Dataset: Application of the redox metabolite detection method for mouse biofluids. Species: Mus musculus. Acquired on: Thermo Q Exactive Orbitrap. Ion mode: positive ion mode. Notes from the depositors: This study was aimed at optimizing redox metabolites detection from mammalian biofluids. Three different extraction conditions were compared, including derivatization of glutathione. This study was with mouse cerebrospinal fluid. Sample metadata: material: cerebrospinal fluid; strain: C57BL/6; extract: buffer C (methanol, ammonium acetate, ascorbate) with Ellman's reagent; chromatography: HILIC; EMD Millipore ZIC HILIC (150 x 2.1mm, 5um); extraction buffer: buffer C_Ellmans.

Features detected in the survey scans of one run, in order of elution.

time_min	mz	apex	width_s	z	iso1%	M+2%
8.41	344.058	3.9e4	26	-	-	-
8.41	300.201	2.3e4	14	-	-	-
8.41	154.086	2.3e4	21	-	-	-
8.41	181.122	2.3e4	17	-	-	-
8.41	169.170	2.2e4	14	-	-	-
8.41	122.060	2.1e4	9	-	-	-
8.41	378.357	2.0e4	15	-	-	-
8.44	262.128	7.2e4	14	-	-	-
8.44	233.063	4.4e4	24	-	-	-
8.44	162.998	3.9e4	128	-	-	-
8.44	302.010	3.8e4	18	-	-	-
8.44	308.279	2.6e4	21	-	-	-
8.46	198.037	3.4e4	11	-	-	-
8.46	656.580	2.1e4	11	-	-	-
8.49	314.084	8.0e4	17	-	-	-
8.49	220.019	5.0e4	23	-	-	-
8.49	230.113	4.2e4	23	-	-	-
8.49	100.024	2.5e4	23	-	-	-
8.49	287.221	2.5e4	20	-	-	-
8.49	212.164	2.0e4	9	-	-	-
8.51	264.077	4.9e4	18	-	-	-
8.51	128.953	3.8e4	18	-	-	-
8.51	457.157	2.8e4	30	-	-	-
8.51	170.117	2.3e4	20	-	-	-
8.51	172.141	2.3e4	18	-	-	-
8.51	317.149	2.1e4	6	-	-	-
8.54	255.008	1.1e5	138	-	-	-
8.54	241.129	4.1e4	12	-	-	-
8.54	189.051	2.1e4	14	-	-	-
8.54	278.247	2.0e4	12	-	-	-
8.56	174.087	3.9e4	18	-	-	-
8.56	201.087	3.3e4	12	-	-	-
8.56	198.112	3.2e4	42	-	-	-
8.56	405.299	3.0e4	18	-	-	-
8.56	211.180	2.7e4	20	-	-	-
8.56	452.393	2.6e4	17	-	-	-
8.56	256.092	2.4e4	6	-	-	-
8.59	248.016	1.2e5	38	-	-	-
8.59	230.006	1.2e5	33	-	-	-
8.59	241.022	1.2e5	17	-	-	-
8.59	248.112	9.3e4	14	-	-	-
8.59	261.120	7.4e4	33	-	-	-
8.59	247.030	7.3e4	15	-	-	-
8.59	244.042	7.0e4	21	-	-	-
8.59	141.051	6.5e4	48	-	-	-
8.59	186.160	6.0e4	72	-	-	-
8.59	626.978	5.6e4	26	-	-	-
8.59	493.349	5.4e4	43	-	-	-
8.59	372.065	5.0e4	39	-	-	-
8.59	229.043	4.8e4	39	-	-	-
8.59	148.097	4.3e4	26	-	-	-
8.59	169.133	4.2e4	66	-	-	-
8.59	355.170	3.8e4	12	-	-	-
8.59	238.092	3.8e4	20	-	-	-
8.59	477.397	3.7e4	24	-	-	-
8.59	279.047	3.6e4	18	-	-	-
8.59	277.102	3.6e4	17	-	-	-
8.59	222.112	3.5e4	75	-	-	-
8.59	127.087	3.3e4	77	-	-	-
8.59	416.000	3.1e4	11	-	-	-
8.59	440.943	3.1e4	14	-	-	-
8.59	143.107	2.9e4	54	-	-	-
8.59	128.071	2.7e4	26	-	-	-
8.59	243.965	2.5e4	14	-	-	-
8.59	89.107	2.3e4	14	-	-	-
8.61	191.102	9.0e4	17	-	-	-
8.61	167.045	6.9e4	21	-	-	-
8.61	231.058	6.0e4	35	-	-	-
8.61	203.183	5.2e4	202	-	-	-
8.61	495.074	4.8e4	17	-	-	-
8.61	131.118	3.7e4	186	-	-	-
8.61	471.105	3.1e4	9	-	-	-
8.61	455.142	3.0e4	11	-	-	-
8.64	97.991	8.9e4	47	-	-	-
8.64	385.003	7.1e4	23	-	-	-
8.64	247.139	5.0e4	17	-	-	-
8.64	151.112	3.6e4	135	-	-	-
8.64	252.123	3.1e4	41	-	-	-
8.64	386.086	3.0e4	14	-	-	-
8.64	211.169	3.0e4	78	-	-	-
8.64	166.090	2.7e4	14	-	-	-
8.64	612.180	2.7e4	23	-	-	-
8.64	686.199	2.5e4	12	-	-	-
8.66	120.044	8.9e4	11	-	-	-
8.66	255.058	8.3e4	18	-	-	-
8.66	354.076	7.2e4	12	-	-	-
8.66	521.381	6.1e4	40	-	-	-
8.66	348.069	4.7e4	15	-	-	-
8.66	389.019	3.6e4	11	-	-	-
8.66	143.039	3.4e4	29	-	-	-
8.66	469.017	3.0e4	6	-	-	-
8.66	142.134	2.9e4	59	-	-	-
8.66	291.252	2.5e4	9	-	-	-
8.69	652.250	8.3e4	15	-	-	-
8.69	74.098	4.9e4	6	-	-	-
8.69	582.989	4.5e4	38	-	-	-
8.69	111.055	4.0e4	86	-	-	-
8.69	75.093	3.3e4	150	-	-	-
8.69	118.068	3.2e4	89	-	-	-
8.69	111.008	3.0e4	26	-	-	-
8.69	336.016	2.9e4	50	-	-	-
8.71	440.916	7.2e4	15	-	-	-
8.71	301.074	3.7e4	15	-	-	-
8.71	122.096	3.4e4	20	-	-	-
8.74	306.029	1.1e5	18	-	-	-
8.74	117.139	9.6e4	71	-	-	-
8.74	476.394	8.9e4	47	-	-	-
8.74	211.019	8.8e4	17	-	-	-
8.74	110.290	8.0e4	15	-	-	-
8.74	390.105	7.9e4	20	-	-	-
8.74	386.146	7.7e4	19	-	-	-
8.74	451.007	7.0e4	11	-	-	-
8.74	429.963	5.5e4	17	-	-	-
8.74	204.032	3.9e4	14	-	-	-
8.74	181.028	3.4e4	15	-	-	-
8.74	278.268	3.1e4	15	-	-	-
8.74	168.123	2.6e4	12	-	-	-
8.76	106.086	1.3e5	22	-	-	-
8.76	367.037	1.1e5	21	-	-	-
8.76	78.067	9.1e4	18	-	-	-
8.76	351.158	8.0e4	14	-	-	-
8.76	441.414	7.3e4	12	-	-	-
8.76	165.051	7.0e4	20	-	-	-
8.76	176.080	7.0e4	15	-	-	-
8.76	322.999	5.3e4	18	-	-	-
8.76	333.066	3.8e4	9	-	-	-
8.76	140.002	3.4e4	14	-	-	-
8.76	217.082	2.5e4	18	-	-	-
8.79	107.065	9.6e4	19	-	-	-
8.79	213.048	7.7e4	27	-	-	-
8.79	187.069	7.6e4	20	-	-	-
8.79	189.037	7.4e4	10	-	-	-
8.79	407.075	5.3e4	14	-	-	-
8.79	82.014	4.9e4	41	-	-	-
8.79	420.091	3.8e4	17	-	-	-
8.79	332.999	3.5e4	144	-	-	-
8.79	135.080	3.3e4	116	-	-	-
8.79	289.273	2.8e4	44	-	-	-
8.81	178.058	5.0e4	14	-	-	-
8.81	176.092	4.3e4	18	-	-	-
8.81	374.062	3.6e4	7	-	-	-
8.81	126.055	3.5e4	27	-	-	-
8.81	225.196	3.4e4	86	-	-	-
8.81	154.050	3.2e4	23	-	-	-
8.81	173.201	3.0e4	47	-	-	-
8.84	117.076	7.1e4	15	-	-	-
8.84	246.001	5.1e4	62	-	-	-
8.84	101.107	5.0e4	75	-	-	-
8.84	557.245	4.4e4	32	-	-	-
8.84	117.082	3.6e4	13	-	-	-
8.84	251.046	3.6e4	16	-	-	-
8.86	358.071	5.0e4	15	-	-	-
8.89	379.071	1.2e5	10	-	-	-
8.89	132.083	8.4e4	12	-	-	-
8.89	202.068	8.0e4	10	-	-	-
8.89	395.049	7.5e4	10	-	-	-
8.89	571.083	7.1e4	13	-	-	-
8.89	397.022	6.9e4	9	-	-	-
8.89	405.020	6.2e4	7	-	-	-
8.89	301.998	5.9e4	7	-	-	-
8.89	410.146	5.5e4	6	-	-	-
8.89	235.969	4.5e4	7	-	-	-
8.89	555.102	4.5e4	15	-	-	-
8.89	309.128	3.3e4	10	-	-	-
8.91	263.002	9.3e4	10	-	-	-
8.91	167.092	6.2e4	18	-	-	-
8.94	274.053	1.2e5	12	-	-	-
8.94	86.060	1.2e5	21	-	-	-
8.94	381.118	1.1e5	12	-	-	-
8.94	430.108	1.1e5	15	-	-	-
8.94	255.145	1.1e5	15	-	-	-
8.94	278.086	1.1e5	24	-	-	-
8.94	396.027	9.1e4	18	-	-	-
8.94	155.045	8.6e4	18	-	-	-
8.94	208.081	7.4e4	24	-	-	-
8.94	399.033	7.4e4	31	-	-	-
8.94	238.092	6.2e4	21	-	-	-
8.94	74.099	6.0e4	9	-	-	-
8.94	220.081	5.6e4	10	-	-	-
8.94	281.012	5.2e4	7	-	-	-
8.94	233.174	3.8e4	278	-	-	-
8.94	317.149	3.8e4	21	-	-	-
8.96	291.068	9.2e4	13	-	-	-
8.96	465.046	7.6e4	9	-	-	-
8.96	364.104	7.2e4	16	-	-	-
8.96	415.061	6.2e4	24	-	-	-
8.96	259.128	5.5e4	9	-	-	-
8.96	581.052	5.0e4	9	-	-	-
8.96	396.113	4.9e4	13	-	-	-
8.96	240.142	4.3e4	12	-	-	-
8.96	377.068	3.7e4	7	-	-	-
8.96	277.102	3.3e4	12	-	-	-
8.96	207.097	3.1e4	10	-	-	-
8.99	302.048	9.7e4	19	-	-	-
8.99	294.081	5.0e4	15	-	-	-
8.99	553.998	4.4e4	19	-	-	-
9.01	176.055	7.7e4	18	-	-	-
9.01	462.018	7.3e4	19	-	-	-
9.01	337.030	6.7e4	18	-	-	-
9.01	183.040	5.6e4	12	-	-	-
9.01	424.052	4.4e4	12	-	-	-
9.01	303.081	4.1e4	19	-	-	-
9.01	153.091	3.4e4	15	-	-	-
9.04	201.050	1.2e5	15	-	-	-
9.04	208.045	1.1e5	27	-	-	-
9.04	337.093	1.0e5	22	-	-	-
9.04	275.087	9.8e4	24	-	-	-
9.04	222.097	9.7e4	21	-	-	-
9.04	460.019	9.3e4	22	-	-	-
9.04	324.092	7.5e4	18	-	-	-
9.04	98.984	7.3e4	292	-	-	-
9.04	177.031	6.8e4	7	-	-	-
9.04	747.119	6.4e4	9	-	-	-
9.04	439.033	5.5e4	9	-	-	-
9.04	230.095	5.3e4	13	-	-	-
9.04	338.085	5.1e4	15	-	-	-
9.04	103.955	4.7e4	64	-	-	-
9.04	354.975	4.5e4	19	-	-	-
9.04	217.032	4.5e4	13	-	-	-
9.04	107.070	3.8e4	63	-	-	-
9.06	566.060	7.4e4	16	-	-	-
9.06	274.103	6.9e4	16	-	-	-
9.06	645.033	6.4e4	15	-	-	-
9.06	164.055	5.2e4	18	-	-	-
9.06	280.104	4.5e4	92	-	-	-
9.08	293.097	1.1e5	21	-	-	-
9.08	389.011	9.4e4	22	-	-	-
9.08	97.028	9.1e4	22	-	-	-
9.08	199.009	8.3e4	16	-	-	-
9.08	128.034	8.1e4	25	-	-	-
9.08	369.085	7.8e4	15	-	-	-
9.08	175.043	7.3e4	90	-	-	-
9.08	499.046	6.7e4	15	-	-	-
9.08	300.539	6.4e4	18	-	-	-
9.08	417.009	6.4e4	13	-	-	-
9.08	196.013	5.9e4	16	-	-	-
9.08	233.113	5.8e4	6	-	-	-
9.08	266.086	5.3e4	9	-	-	-
9.08	471.104	5.2e4	19	-	-	-
9.08	405.117	4.2e4	30	-	-	-
9.11	380.030	1.1e5	9	-	-	-
9.11	276.039	1.0e5	12	-	-	-
9.11	350.528	9.9e4	12	-	-	-
9.11	292.972	9.3e4	25	-	-	-
9.11	507.035	8.4e4	9	-	-	-
9.11	486.071	7.5e4	15	-	-	-
9.11	215.066	7.3e4	18	-	-	-
9.11	288.021	7.3e4	13	-	-	-
9.11	329.061	7.2e4	21	-	-	-
9.11	500.054	7.2e4	13	-	-	-
9.11	250.092	6.2e4	36	-	-	-
9.11	456.060	6.0e4	27	-	-	-
9.11	413.037	5.4e4	15	-	-	-
9.11	219.047	5.3e4	15	-	-	-
9.11	171.040	5.3e4	9	-	-	-
9.11	218.066	5.1e4	10	-	-	-
9.11	154.050	4.8e4	16	-	-	-
9.11	219.061	4.7e4	13	-	-	-
9.11	198.947	4.7e4	12	-	-	-
9.11	453.030	4.2e4	7	-	-	-
9.13	560.056	1.2e5	15	-	-	-
9.13	467.548	1.2e5	9	-	-	-
9.13	351.055	1.2e5	22	-	-	-
9.13	115.039	1.0e5	18	-	-	-
9.13	272.043	9.3e4	12	-	-	-
9.13	735.088	8.9e4	15	-	-	-
9.13	516.032	7.2e4	18	-	-	-
9.13	258.520	6.9e4	12	-	-	-
9.13	468.548	6.9e4	15	-	-	-
9.13	395.027	5.9e4	9	-	-	-
9.13	508.054	5.9e4	10	-	-	-
9.13	759.051	5.8e4	12	-	-	-
9.13	326.095	5.7e4	9	-	-	-
9.13	508.039	5.6e4	9	-	-	-
9.13	393.022	4.7e4	13	-	-	-
9.13	135.080	3.6e4	58	-	-	-
9.16	224.076	1.2e5	16	-	-	-
9.16	206.066	9.3e4	18	-	-	-
9.16	257.076	8.7e4	22	-	-	-
9.16	147.056	7.6e4	19	-	-	-
9.16	304.113	7.5e4	10	-	-	-
9.16	401.010	5.4e4	16	-	-	-
9.16	130.064	5.4e4	13	-	-	-
9.16	276.071	5.3e4	12	-	-	-
9.16	708.488	4.6e4	6	-	-	-
9.16	140.034	4.4e4	30	-	-	-
9.16	177.054	4.4e4	10	-	-	-
9.16	119.045	3.6e4	12	-	-	-
9.18	593.042	1.2e5	15	-	-	-
9.18	112.039	1.0e5	22	-	-	-
9.18	430.064	9.2e4	13	-	-	-
9.18	367.149	8.6e4	16	-	-	-
9.18	368.550	8.4e4	13	-	-	-
9.18	751.063	7.7e4	19	-	-	-
9.18	358.980	7.2e4	114	-	-	-
9.18	314.011	6.2e4	27	-	-	-
9.18	340.087	4.7e4	37	-	-	-
9.18	140.126	4.4e4	36	-	-	-
9.18	199.096	4.2e4	16	-	-	-
9.18	178.131	4.1e4	51	-	-	-
9.21	130.058	1.2e5	18	-	-	-
9.21	468.046	1.1e5	15	-	-	-
9.21	147.065	9.7e4	18	-	-	-
9.21	457.157	8.4e4	18	-	-	-
9.21	297.040	6.9e4	34	-	-	-
9.21	128.018	6.3e4	19	-	-	-
9.21	150.084	4.8e4	12	-	-	-
9.21	258.045	4.1e4	15	-	-	-
9.21	179.064	3.7e4	79	-	-	-
9.23	417.068	7.8e4	28	-	-	-
9.23	345.077	7.5e4	12	-	-	-
9.23	85.052	5.3e4	15	-	-	-
9.26	347.071	7.5e4	18	-	-	-
9.26	240.035	6.5e4	33	-	-	-
9.26	283.059	5.4e4	35	-	-	-
9.26	280.104	4.0e4	52	-	-	-
9.26	115.075	3.5e4	21	-	-	-
9.26	80.049	2.9e4	13	-	-	-
9.28	214.986	1.1e5	33	-	-	-
9.28	232.169	5.0e4	160	-	-	-
9.28	463.146	4.3e4	22	-	-	-
9.28	256.263	4.3e4	71	-	-	-
9.28	725.153	4.2e4	6	-	-	-
9.28	404.012	3.5e4	10	-	-	-
9.31	183.149	1.2e5	79	-	-	-
9.31	189.123	1.1e5	16	-	-	-
9.31	445.977	1.1e5	7	-	-	-
9.31	147.088	1.1e5	15	-	-	-
9.31	549.123	1.0e5	16	-	-	-
9.31	471.104	1.0e5	9	-	-	-
9.31	147.062	1.0e5	10	-	-	-
9.31	130.037	9.7e4	12	-	-	-
9.31	130.061	9.4e4	13	-	-	-
9.31	417.041	9.1e4	10	-	-	-
9.31	392.021	9.0e4	30	-	-	-
9.31	117.139	8.8e4	62	-	-	-
9.31	130.059	8.3e4	16	-	-	-
9.31	231.097	8.3e4	4	-	-	-
9.31	361.365	7.1e4	15	-	-	-
9.31	75.093	6.2e4	36	-	-	-
9.31	322.295	5.7e4	96	-	-	-
9.31	182.190	5.5e4	19	-	-	-
9.31	318.079	5.5e4	59	-	-	-
9.31	253.179	4.7e4	48	-	-	-
9.31	102.091	4.6e4	16	-	-	-
9.31	327.077	4.2e4	18	-	-	-
9.31	336.310	4.0e4	56	-	-	-
9.31	303.082	3.5e4	21	-	-	-
9.33	415.042	1.1e5	37	-	-	-
9.33	263.002	1.0e5	15	-	-	-
9.33	581.052	9.8e4	9	-	-	-
9.33	684.201	5.9e4	63	-	-	-
9.33	160.181	5.8e4	55	-	-	-
9.33	339.103	5.6e4	25	-	-	-
9.33	203.183	5.1e4	15	-	-	-
9.33	174.992	4.7e4	36	-	-	-
9.33	557.101	4.3e4	7	-	-	-
9.33	541.124	3.9e4	13	-	-	-
9.35	185.032	6.8e4	13	-	-	-
9.35	101.060	4.9e4	56	-	-	-
9.35	192.167	3.7e4	43	-	-	-
9.35	150.027	3.6e4	49	-	-	-
9.35	278.124	3.6e4	25	-	-	-
9.38	405.020	8.3e4	16	-	-	-
9.38	345.042	5.2e4	25	-	-	-
9.38	289.091	4.9e4	12	-	-	-
9.38	163.060	4.5e4	10	-	-	-
9.38	418.009	3.7e4	7	-	-	-
9.38	226.159	3.5e4	37	-	-	-
9.38	400.253	3.2e4	13	-	-	-
9.38	99.055	3.1e4	43	-	-	-
9.38	251.070	2.4e4	25	-	-	-
9.40	289.079	7.6e4	18	-	-	-
9.40	419.017	6.6e4	18	-	-	-
9.40	261.144	6.4e4	10	-	-	-
9.40	190.118	5.8e4	10	-	-	-
9.40	611.183	5.1e4	42	-	-	-
9.40	155.042	4.1e4	7	-	-	-
9.40	281.012	4.1e4	10	-	-	-
9.40	301.998	4.1e4	9	-	-	-
9.40	222.006	4.0e4	16	-	-	-
9.40	168.138	3.1e4	10	-	-	-
9.43	256.092	1.2e5	12	-	-	-
9.43	145.049	1.1e5	18	-	-	-
9.43	127.039	1.0e5	18	-	-	-
9.43	388.181	8.5e4	13	-	-	-
9.43	191.040	5.8e4	10	-	-	-
9.43	361.085	5.5e4	19	-	-	-
9.43	424.363	5.2e4	36	-	-	-
9.43	442.166	4.2e4	18	-	-	-
9.43	126.066	3.3e4	37	-	-	-
9.43	193.054	3.1e4	12	-	-	-
9.43	125.096	2.8e4	18	-	-	-
9.45	412.999	7.3e4	16	-	-	-
9.45	213.048	5.9e4	18	-	-	-
9.48	398.982	3.6e4	10	-	-	-
9.48	275.257	3.4e4	9	-	-	-
9.48	360.977	3.3e4	9	-	-	-
9.48	279.180	2.8e4	10	-	-	-
9.48	539.055	2.6e4	10	-	-	-
